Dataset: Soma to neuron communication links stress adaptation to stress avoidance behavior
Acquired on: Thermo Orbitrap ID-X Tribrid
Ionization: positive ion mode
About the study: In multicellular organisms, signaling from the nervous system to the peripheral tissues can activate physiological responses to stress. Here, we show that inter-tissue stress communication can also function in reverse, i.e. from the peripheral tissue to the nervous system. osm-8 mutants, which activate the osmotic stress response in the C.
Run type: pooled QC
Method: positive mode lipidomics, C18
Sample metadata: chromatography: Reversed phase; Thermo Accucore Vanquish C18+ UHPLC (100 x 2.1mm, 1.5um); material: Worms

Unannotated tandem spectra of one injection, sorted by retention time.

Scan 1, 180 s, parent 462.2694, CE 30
[88.1119,100], [99.0442,53], [115.0753,61], [123.1160,44], [258.1719,53], [272.3183,45]

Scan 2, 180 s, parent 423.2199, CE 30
[73.0782,98], [75.9877,93], [119.8977,85], [123.0801,100], [129.8388,80], [338.2671,95]

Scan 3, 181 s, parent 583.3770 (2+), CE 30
[123.1167,21], [184.1692,18], [202.1070,16], [216.1228,58], [284.6830,14], [325.7231,13], [334.7277,16], [375.7666,24],
[432.7823,16], [476.3170,34], [476.8168,15], [533.3323,17], [583.3775,100], [868.5497,19]

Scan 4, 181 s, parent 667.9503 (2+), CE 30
[184.0732,8], [184.1692,32], [302.1954,6], [375.7670,14], [385.2698,7], [476.3159,13], [476.8165,9], [517.3556,32],
[517.8569,16], [617.9041,15], [618.4084,13], [667.9505,100], [868.5539,14], [1151.7310,10]

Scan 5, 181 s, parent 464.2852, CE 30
[71.0455,64], [88.1123,83], [93.0541,70], [97.0644,100], [187.1112,66], [211.1611,59], [244.0955,60]

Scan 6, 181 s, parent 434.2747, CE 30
[59.0604,54], [74.0963,61], [82.0715,57], [88.1121,100], [95.0845,48], [123.1329,53], [159.0168,51]

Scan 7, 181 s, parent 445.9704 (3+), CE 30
[284.6803,38], [285.1867,26], [334.7296,100], [385.4558,23], [412.6099,26], [445.9722,96], [461.9968,27], [585.3707,69]

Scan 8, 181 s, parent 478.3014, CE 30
[87.0134,78], [88.1119,100], [97.0647,90], [117.1293,72], [197.2253,79], [337.2750,77]

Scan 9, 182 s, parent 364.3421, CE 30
[74.0725,80], [101.0596,90], [104.9916,84], [113.0593,96], [115.0747,74], [123.0801,100], [300.2952,89]

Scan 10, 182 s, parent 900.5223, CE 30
[184.0732,100], [185.0775,3], [190.4832,2], [900.5134,2]

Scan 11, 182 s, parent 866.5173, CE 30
[125.0002,2], [184.0523,5], [184.0732,100], [185.0777,5], [777.6145,2], [848.4975,2]

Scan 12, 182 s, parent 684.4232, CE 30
[86.0965,4], [184.0731,100], [185.0773,2], [684.4235,4]

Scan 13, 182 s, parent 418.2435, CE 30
[59.0604,73], [66.9360,59], [70.9519,56], [88.1122,100], [95.0858,63], [99.0440,92], [100.9841,53], [113.0591,59],
[378.7825,67]

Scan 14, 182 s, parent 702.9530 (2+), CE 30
[166.1592,18], [184.0733,90], [202.1070,26], [216.1226,50], [298.2012,27], [312.7144,39], [341.2417,19], [423.3227,15],
[495.3437,16], [541.3447,16], [636.9362,20], [637.4333,14], [702.9518,100], [1107.7047,24]

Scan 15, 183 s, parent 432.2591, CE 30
[50.9092,48], [57.9534,39], [88.1120,100], [97.0650,50], [257.1894,45]

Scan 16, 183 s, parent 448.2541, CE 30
[88.1118,100], [109.1241,17], [283.1894,17], [342.8220,17]

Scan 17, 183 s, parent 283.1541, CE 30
[85.6187,92], [97.0645,100], [108.2812,82], [110.1767,79], [159.9840,76], [283.1507,100]

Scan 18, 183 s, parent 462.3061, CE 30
[59.0605,88], [88.1117,100], [95.0848,52], [102.1274,75], [105.8647,55], [212.2672,47], [220.0006,44], [284.1859,51],
[380.8011,56]

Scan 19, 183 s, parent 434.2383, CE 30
[67.9239,39], [74.0968,57], [88.1125,100], [99.0441,55], [221.0315,54]

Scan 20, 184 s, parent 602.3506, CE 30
[119.0853,100], [129.0547,3], [133.0647,6], [171.0468,2], [271.1373,4], [421.2054,4], [557.2918,3]

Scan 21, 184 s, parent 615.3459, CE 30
[89.0596,87], [106.0002,33], [133.0860,100], [177.1112,33], [211.2264,32], [240.0928,31], [289.8014,34], [358.2697,32],
[382.3861,32], [560.7558,32]

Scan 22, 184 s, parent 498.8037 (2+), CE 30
[104.1070,10], [123.1166,39], [159.0657,8], [202.1077,20], [216.1228,100], [284.1867,8], [284.6830,29], [285.1856,12],
[291.1940,16], [391.7433,48], [392.2482,20], [485.2855,16], [498.8030,37], [699.4056,17]

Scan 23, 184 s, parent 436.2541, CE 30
[99.0435,100], [123.1163,79], [213.8621,78], [249.9960,83], [264.0775,77], [398.2838,76]

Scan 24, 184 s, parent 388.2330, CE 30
[62.0213,28], [67.0430,31], [88.1119,100], [184.0738,62], [239.7413,31]

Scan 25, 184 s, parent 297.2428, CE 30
[109.1006,53], [121.1018,43], [123.0799,48], [207.0739,34], [279.2310,70], [297.2398,100]

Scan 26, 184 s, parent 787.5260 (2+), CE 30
[166.1585,11], [184.0728,60], [184.1699,16], [202.1074,8], [341.2451,19], [423.3209,11], [476.3175,20], [595.8882,9],
[617.9078,13], [787.5293,100], [868.5549,9], [1151.7310,14], [1152.7356,9], [1391.8870,7]

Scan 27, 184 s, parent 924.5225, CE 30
[121.2500,2], [135.1992,2], [184.0732,100]

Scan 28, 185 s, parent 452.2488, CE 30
[69.0815,79], [99.0815,91], [133.0870,100], [239.1488,97], [357.9563,91]

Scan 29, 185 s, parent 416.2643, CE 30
[88.1120,100], [99.0440,44], [119.0857,51], [123.0806,47], [128.9140,51], [132.8420,41], [179.0516,36]

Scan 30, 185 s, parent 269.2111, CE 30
[101.9391,70], [109.1013,69], [110.0101,67], [123.0800,70], [134.8769,66], [165.0918,100]

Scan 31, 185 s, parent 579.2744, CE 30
[110.1245,4], [111.0801,3], [184.0731,8], [579.2736,100]

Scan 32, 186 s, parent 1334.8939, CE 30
[166.1590,9], [184.1696,42], [285.1803,11], [302.1948,5], [367.2596,5], [385.2702,16], [467.3460,13], [568.3576,4],
[668.4488,10], [750.5281,6], [951.6243,8], [1033.7043,9], [1234.8097,11], [1334.8931,100]

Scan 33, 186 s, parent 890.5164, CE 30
[184.0732,100], [707.4476,3], [844.4742,3], [890.5119,2]

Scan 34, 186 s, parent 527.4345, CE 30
[88.1120,73], [89.0598,100], [102.0543,32], [133.0859,78], [184.0736,51], [259.8274,30]

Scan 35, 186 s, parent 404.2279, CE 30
[57.2325,38], [73.8132,41], [88.1120,100], [97.0651,53], [111.1536,44], [216.1722,41]

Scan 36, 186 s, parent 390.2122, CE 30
[88.1120,87], [103.0472,61], [123.1171,88], [149.0231,100], [169.0855,70], [198.1022,53], [255.2296,46], [318.2161,58],
[333.8523,62], [363.8645,57]

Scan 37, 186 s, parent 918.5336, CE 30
[125.0002,2], [184.0731,100], [185.0780,3], [255.1557,2], [310.6888,2]

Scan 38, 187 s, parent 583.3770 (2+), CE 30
[123.1165,20], [184.1694,22], [202.1072,13], [216.1227,65], [334.7280,14], [375.7667,14], [432.7823,23], [433.2849,12],
[476.3169,26], [476.8174,12], [533.3321,14], [583.3768,100], [868.5516,20], [869.5544,11]

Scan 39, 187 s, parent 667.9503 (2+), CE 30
[184.1692,28], [202.1069,8], [302.1958,5], [334.7285,7], [375.7662,16], [476.3160,16], [476.8194,9], [517.3564,29],
[517.8564,14], [617.9056,19], [618.4061,13], [667.9505,100], [868.5541,10], [1151.7231,8]

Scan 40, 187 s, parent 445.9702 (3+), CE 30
[148.8236,33], [171.1389,31], [184.0720,38], [187.2801,36], [202.1070,67], [234.1774,51], [284.6841,65], [334.7293,100],
[335.2289,70], [445.9734,92], [545.4716,36], [585.3759,92]

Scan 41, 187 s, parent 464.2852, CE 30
[88.1116,100], [137.1506,56], [171.0202,54], [184.1738,69]

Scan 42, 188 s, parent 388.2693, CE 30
[88.1119,100], [112.0020,23], [184.0739,43], [202.1072,24], [202.1327,25]

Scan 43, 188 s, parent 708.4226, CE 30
[86.0963,4], [169.0835,2], [184.0731,100], [244.0076,2], [328.7890,2], [556.8876,2], [708.4241,6]

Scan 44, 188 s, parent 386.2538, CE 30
[71.1024,32], [81.0366,30], [88.1119,100], [184.0725,49]

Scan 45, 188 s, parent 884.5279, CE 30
[104.1071,2], [150.0672,2], [184.0731,100], [637.2181,2], [881.0146,2]

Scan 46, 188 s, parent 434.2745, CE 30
[74.0964,73], [88.1120,100], [108.9771,56], [402.9498,50]

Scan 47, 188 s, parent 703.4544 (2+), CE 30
[166.1585,28], [184.0732,68], [202.1077,32], [216.1231,50], [298.2026,24], [312.7140,43], [313.2163,17], [341.2439,22],
[423.3210,17], [541.3468,19], [636.9355,17], [637.4322,19], [703.4547,100], [1107.7076,22]

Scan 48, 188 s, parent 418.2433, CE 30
[99.0434,100], [101.9017,73], [129.0946,72], [215.7892,71]

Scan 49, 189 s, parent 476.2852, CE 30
[59.0606,46], [60.0120,50], [88.1120,100], [193.9857,48], [199.8118,52], [433.2313,58], [433.9502,46]

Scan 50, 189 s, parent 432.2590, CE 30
[58.9007,27], [88.1121,100], [95.0867,36], [119.0857,75], [121.1031,29], [254.7262,28], [293.1032,31]

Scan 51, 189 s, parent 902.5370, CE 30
[124.9998,2], [184.0732,100], [185.0770,2]

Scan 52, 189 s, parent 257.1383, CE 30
[57.0791,78], [113.0595,100], [162.2052,72]

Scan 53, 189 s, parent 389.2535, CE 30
[88.1120,53], [123.1171,100], [143.0944,87], [184.0729,41], [202.1068,68], [216.1217,58], [284.1875,35], [284.6847,46],
[334.7287,40]

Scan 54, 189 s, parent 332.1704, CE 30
[85.0101,64], [88.1120,84], [123.1166,95], [169.0863,100], [196.0686,61]

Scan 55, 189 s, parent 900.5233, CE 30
[112.0535,2], [184.0523,4], [184.0731,100], [185.0770,3], [900.5125,3]

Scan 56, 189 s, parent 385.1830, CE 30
[88.1126,90], [109.0648,94], [123.1175,83], [137.0591,100], [219.1772,71], [237.7705,67]

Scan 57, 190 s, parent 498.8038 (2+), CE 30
[123.1166,39], [159.0652,9], [184.0733,10], [202.1071,21], [216.1228,100], [284.1852,10], [284.6833,31], [285.1838,13],
[291.1938,13], [391.7434,63], [392.2450,24], [485.2858,17], [498.8037,44], [699.4062,28]

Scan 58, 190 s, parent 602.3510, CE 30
[69.1899,10], [119.0852,100], [120.7979,11], [126.8336,10], [133.7507,11]

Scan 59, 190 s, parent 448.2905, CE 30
[88.1118,100], [91.8440,20], [97.0648,24], [99.0439,33], [134.6384,22]

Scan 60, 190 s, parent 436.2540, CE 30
[73.9722,42], [99.0440,100], [107.1098,45], [164.8771,41]
